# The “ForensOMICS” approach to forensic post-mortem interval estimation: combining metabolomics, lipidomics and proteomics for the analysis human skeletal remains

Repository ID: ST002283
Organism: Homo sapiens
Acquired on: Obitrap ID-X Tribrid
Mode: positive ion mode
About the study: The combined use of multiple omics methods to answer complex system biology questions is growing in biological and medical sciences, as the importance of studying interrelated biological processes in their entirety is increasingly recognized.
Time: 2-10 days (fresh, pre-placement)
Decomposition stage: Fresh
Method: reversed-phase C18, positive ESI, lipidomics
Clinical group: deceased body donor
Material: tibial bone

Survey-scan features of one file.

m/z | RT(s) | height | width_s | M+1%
636.6668 | 658 | 5.7e5 | 5 | 41
950.8373 | 658 | 8.8e5 | 31 | -
924.8169 | 658 | 8.4e5 | 6 | 29
996.8598 | 658 | 7.6e5 | 14 | -
842.7455 | 658 | 6.9e5 | 5 | 58
873.7161 | 658 | 6.8e5 | 4 | 65
856.7040 | 658 | 5.8e5 | 7 | 65
592.7555 | 659 | 5.1e5 | 7 | -
808.7042 | 659 | 4.5e5 | 6 | -
834.7195 | 659 | 4.4e5 | 6 | 42
899.7308 | 660 | 5.1e5 | 5 | 56
866.7803 | 660 | 2.3e6 | 22 | -
882.7197 | 660 | 1.8e6 | 7 | 65
972.8588 | 660 | 1.3e6 | 14 | 59
678.6775 | 660 | 1.2e6 | 5 | 56
607.0967 | 660 | 4.4e5 | 7 | -
510.4379 | 660 | 4.1e5 | 12 | -
911.7545 | 661 | 5.8e5 | 8 | -
743.6178 | 661 | 5.2e5 | 7 | 52
908.7354 | 662 | 2.4e6 | 6 | 50
769.6333 | 662 | 1.5e6 | 6 | 49
795.6491 | 662 | 1.3e6 | 7 | 53
937.7701 | 662 | 6.8e5 | 6 | -
828.7085 | 662 | 5.0e5 | 6 | 58
832.7402 | 662 | 4.0e5 | 5 | -
951.8418 | 662 | 3.8e5 | 26 | 63
910.7485 | 662 | 1.3e6 | 8 | -
838.7508 | 662 | 1.3e6 | 6 | 73
800.6781 | 662 | 5.2e5 | 5 | 71
869.7218 | 663 | 7.1e5 | 6 | 63
936.7660 | 664 | 1.0e6 | 6 | -
528.4084 | 664 | 3.9e5 | 14 | -
821.6646 | 665 | 1.5e6 | 7 | -
895.7383 | 665 | 1.4e6 | 13 | -
971.8473 | 665 | 8.5e5 | 44 | -
948.8220 | 665 | 9.2e5 | 5 | 71
822.6680 | 666 | 8.1e5 | 8 | 35
896.7411 | 667 | 8.9e5 | 9 | -
900.7724 | 667 | 3.8e5 | 17 | -
910.8078 | 668 | 1.7e6 | 11 | 52
976.8540 | 668 | 1.3e6 | 12 | 64
974.8407 | 668 | 9.6e5 | 12 | 72
1002.8714 | 668 | 9.1e5 | 12 | 66
922.7573 | 668 | 8.2e5 | 10 | -
939.8407 | 668 | 7.2e5 | 12 | 24
840.7091 | 668 | 5.7e5 | 4 | 67
776.7508 | 668 | 4.7e5 | 7 | 58
866.7247 | 670 | 4.4e5 | 6 | -
872.7634 | 670 | 1.4e6 | 8 | -
848.6836 | 670 | 6.2e5 | 7 | 33
847.6801 | 672 | 1.1e6 | 8 | -
938.8350 | 672 | 1.8e6 | 15 | -
898.7781 | 672 | 1.5e6 | 10 | 57
941.7823 | 672 | 9.0e5 | 12 | -
802.7667 | 672 | 9.0e5 | 6 | 66
780.7071 | 672 | 7.4e5 | 8 | -
367.3377 | 672 | 5.0e5 | 5 | -
753.6817 | 672 | 5.0e5 | 7 | 63
892.7401 | 672 | 4.9e5 | 5 | 59
848.8275 | 672 | 4.8e5 | 5 | -
1004.8815 | 672 | 4.0e5 | 15 | -
847.8242 | 673 | 5.1e5 | 7 | -
752.6782 | 674 | 9.1e5 | 7 | -
921.7546 | 674 | 1.4e6 | 22 | -
636.7821 | 674 | 3.8e5 | 21 | -
778.6938 | 675 | 1.9e6 | 6 | 51
873.6958 | 675 | 1.1e6 | 8 | 54
563.0701 | 675 | 5.2e5 | 22 | -
899.7117 | 676 | 2.1e6 | 5 | 64
710.6465 | 676 | 9.0e5 | 5 | 55
990.8709 | 676 | 8.1e5 | 15 | 75
932.8285 | 676 | 7.3e5 | 13 | 66
607.4310 | 676 | 6.6e5 | 5 | -
682.6152 | 676 | 6.1e5 | 5 | 55
906.8126 | 676 | 6.0e5 | 8 | -
878.7825 | 676 | 5.6e5 | 5 | -
859.7219 | 676 | 4.1e5 | 4 | 52
804.7094 | 677 | 1.9e6 | 7 | 66
832.7396 | 677 | 1.4e6 | 7 | 52
806.7234 | 677 | 1.3e6 | 6 | 49
886.7490 | 677 | 6.3e5 | 7 | 62
923.8456 | 677 | 6.2e5 | 11 | -
535.9035 | 677 | 5.5e5 | 22 | -
915.6859 | 677 | 4.9e5 | 4 | 56
904.7975 | 677 | 4.5e5 | 9 | 82
858.7189 | 677 | 4.0e5 | 4 | -
944.7729 | 678 | 5.3e5 | 6 | 91
918.7568 | 678 | 4.3e5 | 5 | -
466.3758 | 678 | 3.8e5 | 19 | -
615.9583 | 680 | 2.3e6 | 79 | -
830.7243 | 680 | 1.9e6 | 8 | 59
858.7553 | 680 | 1.2e6 | 6 | 64
513.3886 | 680 | 8.3e5 | 20 | -
505.3916 | 680 | 7.9e5 | 45 | -
408.3701 | 680 | 7.6e5 | 28 | 23
533.7195 | 680 | 6.6e5 | 17 | -
491.3759 | 680 | 5.6e5 | 33 | -
974.8752 | 680 | 5.2e5 | 11 | 66
578.4150 | 680 | 4.8e5 | 7 | -
553.7264 | 680 | 4.7e5 | 3 | -
